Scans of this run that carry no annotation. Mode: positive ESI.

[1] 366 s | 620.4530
89.063	15
131.074	4
133.090	37
175.101	5
177.117	17
221.145	5
393.984	4
476.009	4
478.004	7
537.354	100
538.358	44
539.360	8
540.020	18
558.032	7

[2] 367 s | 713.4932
89.066	1
133.095	2
177.124	1
713.493	100

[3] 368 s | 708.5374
87.050	12
89.066	42
131.079	12
133.095	100
134.099	7
175.108	17
177.124	50
219.138	7
221.154	12
259.224	7
265.182	6
309.213	5
691.509	7
708.537	12

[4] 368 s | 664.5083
87.050	7
89.066	37
131.080	8
133.095	78
147.090	6
175.109	10
177.124	39
221.153	10
259.224	7
522.346	10
581.406	100
582.409	47
583.413	9
613.381	6

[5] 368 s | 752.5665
87.051	12
89.066	47
131.080	14
133.095	100
134.099	7
175.109	18
177.125	52
178.128	6
219.138	7
221.154	13
259.224	8
265.182	6
735.538	8
752.565	17

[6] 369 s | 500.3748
89.069	82
102.078	21
124.093	17
133.099	100
147.095	65
173.113	16
177.130	36
191.126	33
393.248	17
437.279	21
481.309	21
495.305	16
497.336	20
497.837	19

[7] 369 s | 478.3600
89.069	85
102.078	20
133.099	100
147.095	80
173.113	21
177.130	36
191.126	41
259.231	15
305.188	15
349.218	16
393.248	17
437.279	21
475.321	21
475.823	19

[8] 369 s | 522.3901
87.053	12
89.069	67
102.078	21
124.093	19
133.099	100
147.095	44
177.130	34
191.126	22
349.219	14
393.249	17
437.279	22
481.309	26
519.351	17
519.852	16

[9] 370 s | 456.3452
87.053	17
89.069	88
124.093	13
133.099	90
147.095	100
148.099	13
173.113	24
177.129	23
191.126	50
305.187	17
393.249	16
451.275	13
453.305	17
453.807	17

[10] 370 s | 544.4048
89.069	61
102.078	16
124.093	17
133.099	100
144.091	18
147.095	26
177.130	41
393.249	19
437.279	21
481.309	28
525.340	33
539.336	17
541.366	18
541.869	14

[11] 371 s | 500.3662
89.067	92
133.097	100
147.093	64
177.127	42
191.122	27
305.182	24
349.212	35
393.241	30
437.272	53
451.268	21
481.301	53
495.297	31
497.327	27
497.830	23

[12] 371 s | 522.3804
89.068	75
133.097	100
144.089	30
147.093	38
177.127	46
191.122	18
305.183	18
349.213	27
393.242	32
437.271	40
481.301	53
495.297	27
519.343	23
519.844	18

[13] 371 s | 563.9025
89.067	61
102.076	14
133.097	100
144.089	20
147.093	23
166.104	16
177.127	48
191.122	13
221.157	14
393.242	16
437.272	19
481.301	25
525.332	32
539.328	13

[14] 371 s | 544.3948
89.067	69
133.097	100
144.089	28
147.093	25
166.104	20
177.127	47
349.213	22
393.242	33
437.272	39
481.302	53
495.297	21
525.331	57
539.327	28
541.356	23

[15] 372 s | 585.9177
89.067	56
124.091	14
133.097	100
144.089	26
147.093	19
155.112	12
166.104	16
177.127	52
221.157	16
393.241	15
437.272	18
481.300	20
525.331	27
569.361	29

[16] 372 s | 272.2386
67.059	5
71.090	6
81.076	7
90.061	100
95.091	26
109.108	14

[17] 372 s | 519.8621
89.065	69
133.094	100
144.086	18
147.090	31
166.100	17
177.123	46
191.118	18
259.222	15
305.174	14
349.205	19
393.233	25
437.263	33
481.292	45
495.286	19

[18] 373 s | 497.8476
89.065	94
102.074	15
133.094	100
144.087	18
147.090	47
177.123	47
191.118	25
305.176	24
349.205	31
393.234	27
407.229	15
437.262	43
481.290	50
495.287	30

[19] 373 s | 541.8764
90.061	83
183.186	13
272.239	100
273.242	17

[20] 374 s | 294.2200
95.090	2
112.042	26
226.264	3
241.162	2
242.162	2
243.162	2
266.196	10
267.195	4
276.204	4
284.205	3
285.211	2
294.219	100

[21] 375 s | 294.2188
112.043	30
223.148	5
255.228	3
266.194	5
267.198	3
276.204	2
285.206	3
294.218	100

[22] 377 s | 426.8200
90.059	40
223.146	20
241.158	12
259.170	9
266.189	90
267.193	14
272.233	12
284.201	81
285.206	10
302.213	28
310.181	100
311.184	19
328.193	60
329.196	14

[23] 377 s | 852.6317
310.182	22
311.139	35
312.142	5
316.199	71
328.193	17
399.233	11
537.414	7
581.406	100
582.409	35
583.412	7
752.545	12
753.547	6
757.500	41
758.503	17

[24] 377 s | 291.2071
82.001	8
109.996	9
112.042	15
128.007	9
146.017	9
217.059	8
221.131	7
223.147	33
224.148	8
241.158	13
259.168	9
266.190	100
267.194	12
284.201	55

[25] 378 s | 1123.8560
311.139	26
581.406	100
582.409	34
583.412	8

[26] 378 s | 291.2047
72.962	6
95.087	5
98.968	5
112.040	7
128.006	12
223.145	34
225.159	8
241.158	24
254.222	9
259.171	10
266.187	100
267.192	9
284.199	85
285.204	8

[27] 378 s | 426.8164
90.058	39
223.144	23
225.160	10
241.156	18
266.188	90
267.190	17
272.229	9
284.198	65
285.202	13
302.210	27
310.179	100
311.181	17
328.189	64
329.194	11

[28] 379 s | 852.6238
310.179	13
311.136	44
312.139	6
316.196	100
328.191	11
399.229	5
537.412	4
581.400	67
582.404	26
583.407	5
752.537	12
753.540	7
757.492	47
758.498	17

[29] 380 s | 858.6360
316.194	100
317.197	17
758.493	6

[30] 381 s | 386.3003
89.062	19
93.071	14
121.068	100
133.089	21
135.083	9
136.926	26
147.086	20
163.116	10
165.095	47
209.123	9
219.179	32
263.207	16
271.161	36
316.196	17

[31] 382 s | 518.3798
89.062	46
121.067	53
133.089	78
135.084	12
147.084	26
165.095	49
177.116	24
209.122	18
219.179	100
220.182	18
263.206	97
264.210	20
403.240	25
501.352	19

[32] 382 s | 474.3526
89.062	46
121.068	79
133.089	53
147.084	28
165.095	66
177.116	20
209.122	21
219.179	100
220.182	20
263.207	78
264.210	20
359.214	43
471.284	21
471.786	20

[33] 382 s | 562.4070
89.062	38
121.068	27
133.089	76
147.084	20
163.115	14
165.094	36
177.116	31
219.179	82
220.183	16
263.207	100
264.210	18
294.211	29
447.269	12
545.380	22

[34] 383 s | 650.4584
89.062	49
121.067	17
133.088	88
147.083	20
165.094	25
177.115	38
219.178	82
220.182	15
263.205	100
264.209	18
307.233	12
633.430	27
634.434	11
650.457	24

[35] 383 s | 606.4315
89.062	48
121.067	22
133.088	89
147.083	22
165.094	32
177.115	37
209.122	12
219.178	87
220.181	13
263.205	100
264.209	21
307.232	16
589.404	27
606.430	17

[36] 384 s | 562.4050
89.061	49
121.067	37
133.088	93
147.083	21
165.094	44
177.116	32
209.121	14
219.178	93
220.181	17
263.205	100
264.209	21
294.208	14
447.267	16
545.377	21

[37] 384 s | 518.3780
89.061	31
121.067	55
133.089	73
147.083	26
165.094	55
177.116	23
209.121	17
219.179	100
220.181	17
263.205	80
264.210	18
307.232	13
403.239	20
501.350	22

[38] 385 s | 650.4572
89.061	43
121.067	22
133.088	100
147.083	21
165.093	32
177.114	41
209.120	15
219.178	72
220.181	14
263.206	91
264.208	23
307.230	14
633.429	28
650.456	22

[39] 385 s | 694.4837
89.062	48
133.088	100
147.083	20
165.094	26
177.115	50
209.120	14
219.178	68
221.144	18
263.204	96
264.209	20
307.232	15
677.459	33
678.461	15
694.482	37

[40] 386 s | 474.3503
89.061	57
121.067	90
133.088	97
147.083	27
165.094	89
177.114	19
209.121	24
219.178	100
220.183	29
263.204	95
359.210	54
433.240	58
471.282	40
471.777	26

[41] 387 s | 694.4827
89.061	72
121.066	17
131.072	18
133.087	100
147.082	20
165.094	22
177.115	34
219.177	70
263.205	95
264.207	26
307.232	19
677.458	33
678.457	14
694.483	39

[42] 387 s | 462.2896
147.080	2
169.078	3
311.133	3
351.145	3
412.242	2
447.282	6
448.283	3
462.289	100

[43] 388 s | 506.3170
133.089	2
184.065	1
195.006	9
199.097	2
243.126	2
256.121	2
311.129	2
313.280	6
314.287	2
456.280	3
456.779	2
491.303	6
492.308	2
506.316	100

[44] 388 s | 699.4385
133.090	3
134.084	2
177.117	2
233.193	3
244.127	2
277.221	2
620.449	2
696.406	2
697.397	5
699.438	100

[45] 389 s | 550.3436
131.073	2
165.094	2
177.122	2
233.197	3
257.168	2
277.221	2
287.155	2
347.127	5
439.204	2
500.303	5
535.333	5
547.351	3
548.355	2
550.343	100

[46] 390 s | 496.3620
86.100	6
89.064	8
104.112	20
121.071	8
125.005	6
133.092	15
147.088	5
184.082	100
185.084	7
233.201	10
277.227	7
451.248	8
493.332	9
496.361	20

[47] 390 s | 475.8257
89.064	54
121.070	95
133.093	87
135.087	23
144.083	23
147.087	40
165.098	55
177.122	47
233.199	100
234.206	19
277.230	49
407.225	38
451.248	66
452.254	19

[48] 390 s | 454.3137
89.064	48
121.070	100
122.073	14
133.091	87
147.086	23
165.099	24
177.122	29
233.201	62
277.229	33
287.158	15
363.193	21
407.223	47
408.225	13
451.249	37

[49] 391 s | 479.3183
89.064	52
93.073	16
102.072	20
121.070	100
133.092	74
147.087	19
165.098	32
177.121	24
233.200	54
234.204	18
277.230	24
407.222	26
452.254	19
476.299	17

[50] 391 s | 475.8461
87.052	8
89.068	45
93.078	13
102.077	13
121.075	100
124.092	10
133.098	56
147.094	23
165.105	23
177.128	17
233.211	42
277.240	16
407.239	11
451.273	11

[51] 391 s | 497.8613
80.062	10
89.068	48
93.078	12
102.077	16
121.076	100
124.092	14
133.098	63
147.093	23
149.109	9
165.105	27
177.128	21
184.089	14
233.211	44
277.240	20

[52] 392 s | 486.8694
89.068	51
93.078	11
102.076	15
121.075	100
124.092	11
133.098	65
147.093	27
149.109	11
165.105	29
177.128	25
233.210	58
277.241	29
407.240	21
451.270	20

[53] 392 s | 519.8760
73.035	10
80.062	10
87.052	10
89.068	53
93.079	11
102.076	23
121.076	100
124.092	21
133.098	61
147.093	23
165.106	27
177.128	17
233.211	46
277.241	19

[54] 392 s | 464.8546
87.052	8
89.068	48
93.078	12
102.077	16
121.076	100
124.092	9
133.098	50
147.094	18
165.105	30
177.127	14
233.211	34
277.241	10
407.240	8
451.270	8

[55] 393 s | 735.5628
89.069	45
121.077	22
131.084	10
133.100	89
147.095	22
149.111	10
165.108	25
177.130	37
233.214	82
234.217	15
259.232	12
277.245	100
278.248	22
321.275	11

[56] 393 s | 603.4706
89.069	43
121.077	39
133.100	70
147.096	27
149.111	12
165.108	36
177.131	23
209.139	11
233.214	100
234.217	19
259.232	7
277.245	92
278.248	20
321.275	7

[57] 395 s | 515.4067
89.069	37
121.076	62
122.080	6
133.099	46
147.095	30
149.110	10
165.107	43
177.131	12
209.137	13
233.212	100
234.216	19
277.243	66
278.247	14
403.271	7

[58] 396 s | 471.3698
89.067	40
121.075	93
122.078	9
133.097	40
147.093	34
149.109	12
165.105	53
177.129	11
209.134	14
233.209	100
234.212	19
277.239	51
278.243	11
359.235	11

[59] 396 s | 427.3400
89.067	27
93.078	10
121.075	100
122.078	10
133.097	25
147.092	22
149.109	7
165.105	48
177.139	6
209.134	11
233.209	61
234.213	12
277.239	25
315.206	14

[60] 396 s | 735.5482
89.067	44
121.075	22
131.081	10
133.097	88
147.093	21
149.108	10
165.105	25
177.127	37
233.209	80
234.213	15
259.227	12
277.239	100
278.243	22
321.269	11

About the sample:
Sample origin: Homo sapiens
Mass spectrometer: maXis
Preparation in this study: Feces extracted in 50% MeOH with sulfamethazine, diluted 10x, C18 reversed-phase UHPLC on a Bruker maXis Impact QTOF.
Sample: extract: 50% methanol; material: feces; clinical group: HIV infection with opioid and methamphetamine addiction; treatment: with buffer; method: C18 RP-UHPLC, Bruker maXis Impact
Dataset: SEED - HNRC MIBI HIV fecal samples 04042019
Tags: CMI, SEED, HIV, fecal, Human
